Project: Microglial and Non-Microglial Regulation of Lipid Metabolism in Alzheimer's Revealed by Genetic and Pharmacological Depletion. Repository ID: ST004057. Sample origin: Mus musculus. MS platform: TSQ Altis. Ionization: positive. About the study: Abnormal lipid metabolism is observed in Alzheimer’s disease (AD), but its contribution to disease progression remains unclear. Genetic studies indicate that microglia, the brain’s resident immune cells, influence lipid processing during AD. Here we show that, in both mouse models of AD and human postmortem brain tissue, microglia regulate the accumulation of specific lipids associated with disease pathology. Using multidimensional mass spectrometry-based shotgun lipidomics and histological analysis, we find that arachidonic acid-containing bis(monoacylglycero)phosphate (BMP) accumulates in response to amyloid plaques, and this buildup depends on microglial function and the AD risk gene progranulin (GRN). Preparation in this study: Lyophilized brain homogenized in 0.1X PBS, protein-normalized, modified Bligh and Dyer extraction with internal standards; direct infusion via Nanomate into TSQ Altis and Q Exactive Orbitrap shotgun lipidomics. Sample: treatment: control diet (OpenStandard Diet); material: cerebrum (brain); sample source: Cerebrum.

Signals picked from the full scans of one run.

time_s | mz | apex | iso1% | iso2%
312 | 928.3 | 1.2e5 | - | -
313 | 964.4 | 1.8e5 | - | -
313 | 856.1 | 1.7e5 | - | -
313 | 665.9 | 1.5e5 | - | -
313 | 608.9 | 1.4e5 | - | -
313 | 960.7 | 1.8e5 | - | -
313 | 622.3 | 1.7e5 | - | -
314 | 649.1 | 1.7e5 | - | -
315 | 950.9 | 1.8e5 | - | -
315 | 664.5 | 1.6e5 | - | -
315 | 895.1 | 1.6e5 | - | -
317 | 640.6 | 1.7e5 | - | -
317 | 636.2 | 1.1e5 | - | -
320 | 976.3 | 1.2e5 | - | -
321 | 993.2 | 1.5e5 | - | -
321 | 978.1 | 1.8e5 | - | -
321 | 656.9 | 1.8e5 | - | -
322 | 639.0 | 1.8e5 | - | -
322 | 891.0 | 1.8e5 | - | -
324 | 641.9 | 1.6e5 | - | -
325 | 985.0 | 1.8e5 | - | -
325 | 650.4 | 1.8e5 | - | -
325 | 664.0 | 1.5e5 | - | -
325 | 611.8 | 1.7e5 | - | -
325 | 665.2 | 1.5e5 | - | -
328 | 947.2 | 1.4e5 | - | -
330 | 649.9 | 1.5e5 | - | -
330 | 621.9 | 1.5e5 | - | -
330 | 607.1 | 1.4e5 | - | -
331 | 666.5 | 1.8e5 | - | -
331 | 703.1 | 1.3e5 | - | -
332 | 937.6 | 1.8e5 | - | -
332 | 875.3 | 1.8e5 | - | -
333 | 678.7 | 1.3e5 | - | -
333 | 979.3 | 1.6e5 | - | -
334 | 872.2 | 1.4e5 | - | -
334 | 877.0 | 1.4e5 | - | -
335 | 981.2 | 1.8e5 | - | -
335 | 967.4 | 1.8e5 | - | -
336 | 988.3 | 1.5e5 | - | -
336 | 656.1 | 1.4e5 | - | -
337 | 698.2 | 1.8e5 | - | -
337 | 628.1 | 1.4e5 | - | -
338 | 939.2 | 1.8e5 | - | -
339 | 657.9 | 1.7e5 | - | -
340 | 950.8 | 1.8e5 | - | -
341 | 626.6 | 1.6e5 | - | -
341 | 641.8 | 1.7e5 | - | -
343 | 984.3 | 1.8e5 | - | -
344 | 666.3 | 1.8e5 | - | -
344 | 654.9 | 1.8e5 | - | -
344 | 851.9 | 1.4e5 | - | -
345 | 640.2 | 1.7e5 | - | -
345 | 606.9 | 1.8e5 | - | -
346 | 622.0 | 1.8e5 | - | -
346 | 638.1 | 1.6e5 | - | -
347 | 986.1 | 1.7e5 | - | -
347 | 979.4 | 1.7e5 | - | -
347 | 637.7 | 1.3e5 | - | -
348 | 624.1 | 1.7e5 | - | -
349 | 727.3 | 1.7e5 | - | -
349 | 626.3 | 1.7e5 | - | -
350 | 625.9 | 1.8e5 | - | -
350 | 691.9 | 1.5e5 | - | -
351 | 981.9 | 1.5e5 | - | -
352 | 664.2 | 1.3e5 | - | -
353 | 945.3 | 1.8e5 | - | -
354 | 719.1 | 1.4e5 | - | -
354 | 649.9 | 1.3e5 | - | -
355 | 684.8 | 1.8e5 | - | -
356 | 962.3 | 1.8e5 | - | -
356 | 626.6 | 1.7e5 | - | -
356 | 640.4 | 1.6e5 | - | -
357 | 979.0 | 1.8e5 | - | -
357 | 953.3 | 1.8e5 | - | -
358 | 636.3 | 1.8e5 | - | -
358 | 666.7 | 1.6e5 | - | -
360 | 988.2 | 1.8e5 | - | -
360 | 643.8 | 1.7e5 | - | -
361 | 949.4 | 1.7e5 | - | -
361 | 650.5 | 1.7e5 | - | -
361 | 638.2 | 1.6e5 | - | -
362 | 938.2 | 1.6e5 | - | -
362 | 655.3 | 1.5e5 | - | -
364 | 992.5 | 1.6e5 | - | -
365 | 909.1 | 1.7e5 | - | -
366 | 664.8 | 1.4e5 | - | -
366 | 918.1 | 1.4e5 | - | -
366 | 706.0 | 1.5e5 | - | -
367 | 978.5 | 1.8e5 | - | -
369 | 976.6 | 1.8e5 | - | -
369 | 922.4 | 1.5e5 | - | -
369 | 654.9 | 1.5e5 | - | -
370 | 971.4 | 1.8e5 | - | -
370 | 866.9 | 1.8e5 | - | -
370 | 935.4 | 1.5e5 | - | -
370 | 883.0 | 1.4e5 | - | -
370 | 642.1 | 1.1e5 | - | -
370 | 711.9 | 1.7e5 | - | -
370 | 881.2 | 1.5e5 | - | -
371 | 609.8 | 1.3e5 | - | -
372 | 980.2 | 1.7e5 | - | -
372 | 678.0 | 1.7e5 | - | -
372 | 944.4 | 1.3e5 | - | -
373 | 949.0 | 1.7e5 | - | -
373 | 625.7 | 1.7e5 | - | -
374 | 619.9 | 1.4e5 | - | -
374 | 975.4 | 1.1e5 | - | -
374 | 678.7 | 1.8e5 | - | -
374 | 606.5 | 1.7e5 | - | -
375 | 867.5 | 1.8e5 | - | -
375 | 719.1 | 1.8e5 | - | -
375 | 614.0 | 1.8e5 | - | -
375 | 994.1 | 1.6e5 | - | -
375 | 715.0 | 1.5e5 | - | -
376 | 991.2 | 1.8e5 | - | -
376 | 865.0 | 1.7e5 | - | -
377 | 685.0 | 1.8e5 | - | -
377 | 890.3 | 1.7e5 | - | -
378 | 640.6 | 1.7e5 | - | -
378 | 652.1 | 1.4e5 | - | -
378 | 979.1 | 1.8e5 | - | -
378 | 643.0 | 1.6e5 | - | -
379 | 957.2 | 1.8e5 | - | -
379 | 665.1 | 1.8e5 | - | -
379 | 658.1 | 1.7e5 | - | -
380 | 895.4 | 1.8e5 | - | -
381 | 728.1 | 1.8e5 | - | -
381 | 656.3 | 1.7e5 | - | -
381 | 881.3 | 1.6e5 | - | -
382 | 995.7 | 1.8e5 | - | -
382 | 727.2 | 1.7e5 | - | -
382 | 932.6 | 1.6e5 | - | -
382 | 934.1 | 1.8e5 | - | -
383 | 963.8 | 1.4e5 | - | -
384 | 843.4 | 1.8e5 | - | -
384 | 990.8 | 1.6e5 | - | -
386 | 964.9 | 1.8e5 | 76 | -
386 | 953.9 | 1.8e5 | - | -
386 | 980.8 | 1.8e5 | - | -
386 | 609.0 | 1.8e5 | - | -
386 | 987.4 | 1.7e5 | - | -
386 | 607.7 | 1.6e5 | - | -
386 | 655.8 | 1.5e5 | - | -
386 | 917.2 | 1.5e5 | - | -
387 | 626.6 | 1.5e5 | - | -
387 | 697.9 | 1.3e5 | - | -
388 | 641.8 | 1.7e5 | - | -
388 | 639.8 | 1.7e5 | - | -
388 | 908.1 | 1.5e5 | - | -
389 | 621.8 | 1.8e5 | - | -
390 | 931.2 | 1.8e5 | - | -
390 | 727.2 | 1.4e5 | - | -
390 | 642.8 | 1.8e5 | - | -
390 | 624.9 | 1.7e5 | - | -
390 | 963.9 | 1.6e5 | - | -
390 | 715.0 | 1.2e5 | - | -
392 | 852.1 | 1.7e5 | - | -
392 | 867.8 | 1.7e5 | - | -
392 | 960.2 | 1.1e5 | - | -
394 | 920.8 | 1.7e5 | - | -
394 | 978.7 | 1.7e5 | - | -
394 | 703.0 | 1.7e5 | - | -
394 | 634.9 | 1.7e5 | - | -
394 | 965.0 | 1.5e5 | - | -
394 | 921.2 | 1.5e5 | - | -
395 | 905.9 | 1.8e5 | - | -
395 | 993.3 | 1.7e5 | - | -
395 | 995.3 | 1.6e5 | - | -
395 | 983.3 | 1.3e5 | - | -
396 | 874.1 | 1.8e5 | - | -
396 | 610.9 | 1.4e5 | - | -
398 | 623.0 | 1.5e5 | - | -
398 | 932.0 | 1.4e5 | - | -
398 | 981.5 | 1.8e5 | 82 | -
400 | 870.1 | 1.7e5 | - | -
400 | 990.3 | 1.7e5 | - | -
400 | 901.1 | 1.5e5 | - | -
400 | 992.9 | 1.4e5 | - | -
400 | 668.2 | 9.5e4 | - | -
401 | 699.7 | 1.7e5 | - | -
402 | 655.6 | 1.8e5 | - | -
402 | 918.2 | 1.5e5 | - | -
402 | 944.4 | 1.8e5 | - | -
402 | 977.3 | 1.6e5 | - | -
404 | 618.9 | 1.8e5 | - | -
404 | 863.9 | 1.7e5 | - | -
404 | 608.1 | 8.7e4 | - | -
405 | 684.9 | 1.8e5 | - | -
405 | 650.2 | 1.7e5 | - | -
406 | 720.2 | 1.0e5 | - | -
406 | 904.9 | 1.7e5 | - | -
406 | 892.8 | 1.7e5 | - | -
406 | 958.2 | 1.6e5 | - | -
407 | 704.1 | 1.7e5 | - | -
407 | 658.2 | 1.6e5 | - | -
407 | 956.3 | 1.5e5 | - | -
407 | 628.2 | 1.5e5 | - | -
407 | 728.2 | 9.9e4 | - | -
407 | 636.2 | 9.4e4 | - | -
408 | 966.1 | 1.5e5 | - | -
408 | 933.3 | 1.5e5 | - | -
409 | 980.5 | 1.8e5 | - | -
409 | 642.9 | 1.7e5 | - | -
409 | 904.2 | 1.7e5 | - | -
409 | 992.5 | 1.7e5 | - | -
409 | 896.4 | 1.6e5 | - | -
410 | 868.3 | 1.3e5 | - | -
410 | 949.1 | 1.2e5 | - | -
411 | 988.2 | 1.7e5 | - | -
411 | 917.4 | 1.5e5 | - | -
412 | 975.1 | 1.7e5 | - | -
412 | 611.0 | 1.6e5 | - | -
413 | 953.2 | 1.5e5 | - | -
414 | 728.8 | 1.8e5 | - | -
414 | 720.9 | 1.8e5 | - | -
414 | 996.4 | 1.5e5 | 99 | -
415 | 912.4 | 1.7e5 | - | -
415 | 668.2 | 1.3e5 | - | -
